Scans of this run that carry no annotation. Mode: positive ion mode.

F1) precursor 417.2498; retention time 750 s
123.1164 <7> 145.0491 <6> 162.0769 <6> 202.1077 <100> 203.1113 <84>
216.1217 <5> 217.1277 <6> 229.1307 <4> 285.1889 <8> 380.7579 <5>

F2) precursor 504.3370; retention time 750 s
89.0602 <21> 102.0941 <10> 123.1196 <8> 133.0892 <31> 159.0737 <7>
177.1093 <51> 184.1306 <16> 193.1390 <9> 202.1068 <43> 216.1204 <24>
221.1338 <18> 229.1614 <8> 234.1744 <6> 245.1490 <10> 250.1400 <6>
250.1594 <9> 265.1769 <9> 284.1961 <17> 285.1797 <29> 318.2165 <7>
325.7259 <8> 345.2422 <5> 385.2582 <12> 385.2699 <5> 391.7588 <11>
412.2687 <5> 415.2303 <19> 425.7843 <14> 450.2859 <23> 451.0493 <23>
459.2693 <51> 459.2995 <56> 476.3206 <9> 485.2742 <16> 485.2957 <20>
504.3352 <100>

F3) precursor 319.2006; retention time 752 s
123.1174 <34> 143.0947 <30> 145.0491 <21> 156.1015 <9> 162.0767 <11>
169.0944 <8> 184.1317 <14> 189.0690 <9> 190.1271 <9> 193.1383 <17>
199.1420 <9> 200.1376 <18> 202.1079 <100> 203.1106 <18> 206.1066 <8>
216.1184 <16> 217.1249 <7> 217.8212 <9> 227.1345 <20> 243.1431 <13>
244.1173 <8> 245.1489 <25> 246.1312 <13> 250.1541 <12> 259.2411 <8>
265.1624 <11> 273.0614 <6> 273.1047 <10> 284.1861 <25> 284.6838 <13>
285.1880 <6> 299.1920 <7> 301.1147 <15> 302.1926 <29> 302.2169 <7>

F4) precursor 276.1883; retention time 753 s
81.0710 <14> 84.0820 <5> 102.0926 <6> 123.1163 <45> 143.0942 <27>
145.0490 <22> 162.0782 <9> 184.1343 <16> 190.1251 <6> 193.1392 <15>
202.1078 <100> 203.1103 <10> 227.1399 <13> 228.1220 <6> 234.1782 <5>
243.1479 <14> 245.1506 <21> 271.1710 <4>

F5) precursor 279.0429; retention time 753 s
123.1161 <9> 143.0942 <12> 145.0493 <5> 149.0230 <100> 193.1389 <5>
202.1073 <26> 205.0863 <11> 243.1450 <5> 245.1547 <8>

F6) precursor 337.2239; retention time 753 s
81.0715 <10> 84.0822 <4> 102.0907 <11> 123.1171 <37> 124.1212 <5>
143.0941 <26> 145.0482 <16> 162.0735 <4> 184.1340 <14> 193.1390 <21>
202.1078 <100> 203.1116 <15> 216.1231 <22> 223.8238 <5> 227.1389 <10>
228.1271 <7> 243.1527 <7> 245.1513 <23> 246.1551 <6> 250.1535 <10>
251.1560 <7> 284.1837 <24> 284.6846 <12> 284.8561 <5> 285.1833 <25>
302.1922 <25> 303.2047 <6> 309.7071 <4> 315.2188 <5> 324.2164 <20>
325.2239 <5> 327.2343 <6> 337.2267 <8>

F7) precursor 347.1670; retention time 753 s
81.0716 <3> 84.0867 <2> 102.0883 <2> 123.1170 <9> 143.0946 <6>
145.0515 <4> 159.0690 <3> 162.0759 <2> 184.1338 <6> 189.1310 <4>
193.1387 <7> 202.1070 <26> 216.1234 <7> 223.8263 <2> 227.1351 <4>
228.1250 <3> 243.1442 <2> 245.1449 <5> 245.1637 <2> 250.1539 <5>
258.1589 <2> 284.1786 <3> 284.6922 <4> 285.1827 <3> 285.1945 <2>
301.2489 <2> 302.1862 <2> 302.2023 <4> 324.2256 <7> 327.2151 <3>
334.7129 <2> 341.2491 <2> 345.2436 <4> 347.1673 <100>

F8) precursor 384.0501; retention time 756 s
81.0713 <6> 102.0917 <6> 123.1155 <33> 143.0939 <26> 145.0486 <13>
156.1014 <4> 159.0649 <6> 162.0762 <5> 169.9685 <7> 184.1330 <15>
193.1383 <12> 202.1070 <100> 203.1103 <10> 216.1229 <22> 227.1367 <11>
228.1231 <7> 233.9985 <4> 243.1463 <5> 245.1504 <20> 250.1532 <15>
263.9979 <6> 284.1839 <27> 284.6848 <33> 285.1839 <29> 302.1964 <19>
317.8816 <4> 324.2151 <16> 325.7190 <5> 327.2238 <7> 334.7278 <9>
341.2469 <6> 345.2390 <12> 367.2647 <8>

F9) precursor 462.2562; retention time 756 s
123.1172 <3> 124.1259 <1> 145.0496 <2> 161.0686 <1> 176.0983 <1>
202.1030 <2> 216.1226 <21> 217.1265 <19> 218.1289 <19> 243.1351 <2>
246.1264 <1> 262.1369 <3> 286.1804 <1> 298.1945 <1> 299.2068 <1>
341.0231 <11> 355.7330 <2> 429.0825 <4> 429.1039 <2> 444.2169 <2>
444.2355 <2> 460.2419 <1> 462.2602 <100>

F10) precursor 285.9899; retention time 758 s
81.0696 <7> 85.0655 <6> 102.0922 <8> 112.0757 <60> 121.0618 <9>
123.1165 <47> 124.1147 <10> 129.0556 <10> 130.0607 <9> 130.0874 <12>
138.0923 <8> 143.0933 <26> 145.0492 <18> 147.0607 <8> 156.1072 <10>
162.0735 <8> 165.0731 <11> 166.0786 <9> 184.1343 <15> 190.1227 <15>
193.1393 <11> 198.1313 <9> 202.1067 <100> 203.1080 <7> 223.1426 <38>
226.0565 <14> 227.1365 <11> 243.1490 <25> 245.1515 <21> 246.1364 <6>
256.8259 <8> 258.1837 <6> 268.1153 <19> 268.1599 <7> 270.1698 <9>
284.1845 <26>

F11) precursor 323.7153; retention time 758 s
81.0707 <13> 84.0840 <5> 102.0912 <4> 123.1157 <38> 143.0941 <26>
145.0472 <14> 162.0709 <5> 169.1012 <6> 184.1324 <17> 184.1766 <4>
190.1232 <4> 193.1411 <5> 202.1064 <100> 203.1106 <11> 216.1199 <15>
227.1361 <11> 228.1264 <14> 243.1469 <14> 245.1490 <17> 246.1378 <4>
250.1552 <9> 256.8257 <4> 284.1826 <20> 284.2024 <5> 284.6845 <19>
285.1844 <17> 302.1946 <17>

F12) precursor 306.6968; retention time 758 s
81.0699 <8> 123.1165 <39> 124.1232 <5> 143.0944 <24> 145.0492 <17>
146.0503 <4> 159.0655 <4> 162.0750 <10> 184.1380 <8> 193.1375 <7>
202.1068 <100> 203.1100 <15> 216.1257 <14> 217.1266 <8> 217.8199 <4>
227.1391 <10> 228.1214 <5> 243.1482 <18> 245.1502 <16> 250.1551 <7>
256.8265 <5> 257.1620 <5> 284.1843 <13> 284.6857 <11> 285.1883 <12>
302.1970 <9>

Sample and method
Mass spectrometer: TripleTOF 5600
Material: culture medium
Method: TripleTOF 5600+ positive, Phenyl-Hexyl nanoLC
Treatment: 1 M NaCl (optimal)
Run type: medium control
Project: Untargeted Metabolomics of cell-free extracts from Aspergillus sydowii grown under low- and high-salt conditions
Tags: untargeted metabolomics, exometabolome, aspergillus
